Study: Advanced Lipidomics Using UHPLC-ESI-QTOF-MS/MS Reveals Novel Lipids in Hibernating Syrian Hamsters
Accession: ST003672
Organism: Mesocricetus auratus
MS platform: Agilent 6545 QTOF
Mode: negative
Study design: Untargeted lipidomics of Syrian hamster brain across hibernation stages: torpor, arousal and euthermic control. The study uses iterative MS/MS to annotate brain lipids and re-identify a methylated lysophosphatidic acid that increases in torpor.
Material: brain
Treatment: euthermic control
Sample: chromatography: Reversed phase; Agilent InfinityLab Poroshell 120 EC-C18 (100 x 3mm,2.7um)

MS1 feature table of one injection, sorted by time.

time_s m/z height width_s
720 1038.665 2.4e3 6
720 1140.675 2.4e3 3
720 696.549 1.9e3 20
720 288.029 1.8e3 39
720 983.676 1.6e3 6
720 771.456 1.6e3 13
720 962.607 1.4e3 3
720 888.609 5.3e3 4
720 824.613 3.0e3 4
720 622.475 2.4e3 17
720 971.619 1.6e3 3
720 1182.663 1.6e3 2
720 668.518 1.2e3 7
721 708.577 5.4e3 2
721 1002.751 5.3e3 2
721 481.425 4.6e3 32
721 681.530 3.3e3 9
721 1094.952 2.7e3 2
721 594.582 2.4e3 2
721 579.534 1.7e3 4
721 797.566 1.6e3 22
721 1088.874 1.4e3 2
721 353.341 5.0e3 18
721 683.594 4.8e3 3
721 630.559 4.7e3 3
721 667.550 3.7e3 4
721 709.565 3.2e3 8
721 892.601 3.2e3 6
721 1008.693 3.1e3 3
721 893.688 2.9e3 2
721 974.686 2.8e3 2
721 656.574 2.3e3 2
721 734.594 2.3e3 3
721 1138.694 2.2e3 2
721 916.619 2.1e3 2
721 1116.711 2.1e3 3
721 907.657 2.1e3 2
721 537.487 2.0e3 31
721 1066.921 1.6e3 2
721 521.273 1.5e3 5
721 171.138 1.4e3 4
721 199.169 1.2e3 5
722 1056.691 4.2e3 3
722 347.010 3.5e3 5
722 509.456 2.4e3 23
722 1029.771 2.4e3 2
722 596.541 1.9e3 28
722 754.655 1.6e3 2
722 794.605 1.6e3 3
722 713.432 1.5e3 15
722 825.617 1.4e3 3
722 600.346 1.2e3 6
722 778.600 6.4e3 11
722 727.619 5.4e3 3
722 695.546 3.6e3 22
722 821.594 2.6e3 3
722 936.674 2.1e3 2
722 757.627 1.5e3 2
722 483.309 1.1e3 4
722 102.931 1.0e3 3
723 701.603 4.3e3 3
723 700.597 4.1e3 3
723 1010.756 3.8e3 3
723 964.705 3.6e3 3
723 830.588 2.9e3 60
723 910.659 2.7e3 4
723 866.589 2.4e3 5
723 752.603 2.4e3 4
723 632.597 2.3e3 3
723 664.622 2.3e3 3
723 429.013 2.2e3 4
723 675.021 2.2e3 4
723 638.606 2.2e3 3
723 674.582 2.2e3 3
723 606.582 1.7e3 2
723 419.238 1.4e3 5
723 663.516 1.4e3 3
723 354.344 1.3e3 21
723 998.744 1.3e3 5
723 809.615 1.2e3 6
723 224.028 6.3e3 3
723 662.608 6.2e3 3
723 722.630 5.0e3 3
723 746.591 5.0e3 3
723 636.592 4.8e3 3
723 642.559 4.3e3 3
723 337.234 3.9e3 359
723 725.604 3.7e3 3
723 720.577 3.4e3 3
723 938.690 3.3e3 3
723 579.517 3.3e3 2
723 698.587 2.8e3 2
723 1119.714 2.4e3 2
723 1036.771 2.3e3 3
723 470.277 2.2e3 6
723 672.571 2.2e3 2
723 315.075 1.9e3 7
723 447.269 1.8e3 5
723 143.991 1.8e3 4
723 441.032 1.5e3 3
723 427.017 1.4e3 2
724 469.027 6.1e3 5
724 511.016 5.5e3 5
724 365.266 4.6e3 365
724 593.019 4.2e3 4
724 779.593 4.0e3 9
724 689.528 3.9e3 3
724 699.588 3.8e3 3
724 709.607 3.0e3 3
724 1024.758 2.0e3 3
724 551.027 1.8e3 3
724 116.972 1.7e3 3
724 972.732 1.5e3 3
724 1201.717 1.5e3 2
724 717.010 1.4e3 2
724 799.012 1.4e3 2
724 457.276 1.3e3 3
724 948.591 1.1e3 3
724 368.360 4.5e3 18
724 788.616 2.1e3 2
724 593.550 1.6e3 15
724 1062.017 1.4e3 301
725 621.472 5.8e3 22
725 1060.686 4.8e3 2
725 293.176 4.8e3 397
725 844.607 4.1e3 19
725 978.683 3.3e3 3
725 903.689 2.4e3 4
725 551.503 1.8e3 39
725 423.297 1.8e3 171
725 482.428 1.6e3 27
725 212.062 9.6e2 4
725 718.633 5.7e3 3
725 974.659 4.1e3 2
725 1003.603 3.4e3 5
725 900.709 2.8e3 4
725 1084.602 2.8e3 5
725 730.575 2.6e3 4
725 930.680 2.3e3 3
725 960.737 2.2e3 2
725 751.607 2.1e3 28
725 894.610 2.0e3 3
725 1166.605 1.3e3 4
725 637.416 9.4e2 7
726 994.716 3.5e3 3
726 966.687 3.3e3 3
726 1572.275 3.0e3 2
726 812.616 2.6e3 4
726 605.477 2.3e3 20
726 934.695 2.0e3 2
726 841.569 1.7e3 4
726 972.674 1.4e3 5
726 786.604 1.4e3 2
726 1012.671 1.4e3 3
726 221.153 1.2e3 3
726 1028.767 6.2e3 2
726 1110.948 5.6e3 2
726 1104.869 4.4e3 3
726 1654.361 4.2e3 2
726 1118.884 4.1e3 3
726 1152.867 3.5e3 3
726 1082.917 3.4e3 3
726 1138.852 2.9e3 2
726 984.670 2.4e3 3
726 817.640 2.3e3 2
726 1166.883 2.3e3 2
726 557.492 2.2e3 3
726 918.692 1.8e3 2
726 1132.706 1.7e3 4
726 843.656 1.7e3 2
726 936.738 1.5e3 2
726 868.607 1.3e3 8
726 854.577 1.3e3 3
726 923.665 1.2e3 2
727 1054.783 4.7e3 2
727 1154.689 4.4e3 4
727 926.706 3.9e3 3
727 906.603 3.7e3 4
727 1132.900 3.1e3 3
727 944.657 3.1e3 3
727 319.230 2.5e3 388
727 495.441 2.4e3 36
727 944.700 1.5e3 2
727 639.564 1.5e3 11
727 223.082 1.1e3 17
727 1002.599 5.3e3 5
727 523.472 1.7e3 27
727 962.756 1.7e3 2
727 738.596 1.5e3 23
727 1026.660 1.3e3 3
727 499.274 1.1e3 5
728 1028.616 3.3e3 5
728 287.993 3.3e3 292
728 983.016 2.9e3 6
728 1196.676 2.6e3 4
728 648.285 1.7e3 3
728 867.598 1.6e3 17
728 1278.679 1.5e3 3
728 1004.607 1.1e3 5
728 306.217 1.1e3 8
728 1114.673 1.1e3 2
728 923.573 1.0e3 3
728 501.270 9.0e2 2
728 884.717 4.1e3 3
728 785.618 2.8e3 6
728 639.512 2.7e3 3
728 693.479 2.0e3 54
728 1110.618 1.9e3 5
728 565.519 1.9e3 36
728 389.290 1.6e3 23
728 824.697 1.3e3 2
728 633.458 9.9e2 4
728 725.451 9.4e2 4
728 213.185 9.1e2 3
729 861.678 5.5e3 3
729 834.657 4.6e3 3
729 595.540 4.3e3 22
729 798.682 4.1e3 2
729 396.392 3.5e3 26
729 631.507 3.4e3 3
729 382.376 3.1e3 23
729 697.611 1.5e3 3
729 972.630 1.5e3 4
729 253.080 1.4e3 13
729 841.603 1.2e3 5
729 309.279 1.1e3 2
729 831.588 1.0e3 5
729 304.047 9.9e2 7
729 102.975 9.7e2 2
729 668.617 5.7e3 3
729 899.695 2.3e3 2
729 521.274 2.0e3 6
729 768.669 2.0e3 4
729 771.644 1.8e3 3
729 871.627 1.8e3 3
729 744.623 1.6e3 3
729 893.609 1.2e3 9
729 338.238 8.2e2 3
730 1030.783 3.2e3 3
730 1004.767 3.0e3 2
730 836.696 2.3e3 2
730 970.667 2.3e3 2
730 171.138 1.3e3 62
730 501.241 1.2e3 2
730 526.989 8.8e2 3
730 924.674 4.9e3 4
730 1056.690 2.9e3 3
730 974.689 2.0e3 4
730 942.633 1.2e3 2
730 691.575 1.0e3 4
730 1262.683 1.0e3 2
730 362.981 7.7e2 2
731 738.659 2.4e3 4
731 981.771 2.4e3 2
731 130.943 2.3e3 3
731 938.821 1.7e3 3
731 1138.693 1.6e3 2
731 1180.682 1.3e3 2
731 1116.709 1.2e3 2
731 930.885 5.9e3 3
731 902.853 5.6e3 3
731 728.539 4.7e3 3
731 620.597 4.0e3 3
731 726.540 4.0e3 3
731 158.974 3.7e3 15
731 1006.782 2.8e3 3
731 736.645 2.4e3 3
731 719.590 2.2e3 45
731 924.805 2.1e3 4
731 778.654 1.8e3 2
731 972.807 1.6e3 3
731 699.631 1.6e3 3
731 958.789 1.5e3 3
731 688.597 1.3e3 2
731 986.820 1.2e3 2
731 529.273 1.1e3 4
731 277.027 9.7e2 2
731 767.627 7.5e2 3
732 860.674 2.3e3 2
732 746.640 2.2e3 4
732 650.608 2.1e3 3
732 715.617 2.1e3 4
732 1038.785 1.8e3 3
732 713.602 1.7e3 3
732 701.602 1.7e3 3
732 996.729 1.4e3 3
732 720.607 1.3e3 3
732 696.625 8.9e2 3
732 1014.787 4.6e3 5
732 793.655 4.1e3 4
732 914.728 2.6e3 4
732 917.703 1.9e3 4
732 664.623 1.6e3 6
732 742.651 1.3e3 6
732 722.631 1.1e3 4
732 738.597 1.1e3 6
732 720.648 9.3e2 2
733 992.698 6.4e3 3
733 1156.704 4.2e3 3
733 1198.693 3.0e3 3
733 745.630 2.3e3 5
733 1134.722 2.2e3 2
733 973.714 1.8e3 3
733 1040.802 1.7e3 3
733 607.566 1.4e3 10
733 1011.759 1.2e3 3
733 1116.690 1.2e3 2
733 986.685 1.2e3 2
733 1037.773 9.3e2 3
733 988.675 4.1e3 2
733 960.641 4.1e3 3
733 732.649 3.1e3 5
733 908.628 2.4e3 3
733 1280.695 2.3e3 3
733 910.621 2.2e3 3
733 911.635 2.0e3 3
733 946.673 1.8e3 3
733 909.644 1.6e3 7
733 1106.881 1.3e3 2
733 871.624 1.2e3 13
733 1084.932 1.2e3 2
733 1362.699 1.1e3 2
734 555.513 5.8e3 3
734 833.629 4.3e3 4
734 860.654 4.0e3 3
734 826.633 3.6e3 4
734 982.717 3.3e3 3
734 809.612 2.8e3 4
734 878.626 2.3e3 4
734 852.610 2.3e3 4
734 885.627 2.0e3 3
734 922.696 1.6e3 2
734 1064.720 1.4e3 2
734 1126.852 1.3e3 2
734 913.663 1.3e3 3
734 800.617 4.1e3 4
734 652.599 1.8e3 5
734 882.619 1.4e3 3
734 1016.795 1.2e3 4
734 934.613 1.2e3 3
734 1086.702 1.1e3 2
734 501.269 8.0e2 4
735 1026.773 2.3e3 4
735 883.687 1.8e3 3
735 1048.756 1.3e3 4
735 102.974 8.7e2 3
735 637.416 8.0e2 6
735 988.773 4.2e3 3
735 579.534 1.8e3 20
735 633.458 1.1e3 35
735 948.591 9.7e2 7
736 898.734 3.0e3 3
736 1056.798 2.0e3 3
736 240.968 1.6e3 65
736 1052.789 1.6e3 4
736 205.159 1.3e3 43
736 677.570 1.3e3 3
736 1119.717 1.0e3 3
736 566.522 7.9e2 6
736 938.757 6.4e3 3
736 1036.724 4.0e3 3
736 972.680 1.6e3 2
736 894.621 1.4e3 3
736 809.580 1.3e3 66
736 944.650 1.1e3 2
736 838.713 1.1e3 3
736 1010.703 1.0e3 4
736 985.691 1.0e3 5
736 259.998 8.3e2 4
736 843.591 7.6e2 6
737 409.404 5.4e3 33
737 902.686 4.5e3 5
737 831.587 1.6e3 36
737 1058.706 1.6e3 3
737 733.599 1.1e3 7
737 709.562 9.5e2 3
737 669.569 9.4e2 3
737 990.788 5.4e3 3
737 780.588 4.0e3 66
737 626.359 3.5e3 4
737 217.002 3.0e3 150
737 648.629 3.0e3 3
737 899.683 2.4e3 4
737 1495.958 1.2e3 7
737 627.524 7.7e2 8
738 695.581 2.9e3 4
738 741.603 2.7e3 4
738 860.673 1.8e3 4
738 1066.692 1.0e3 4
738 625.572 1.0e3 8
738 925.697 9.9e2 2
738 313.166 9.1e2 33
738 721.595 9.0e2 2
738 704.585 8.3e2 3
738 782.686 8.0e2 3
738 884.717 3.6e3 3
738 691.545 2.5e3 4
738 658.589 2.2e3 3
738 736.607 1.9e3 3
738 984.687 1.9e3 6
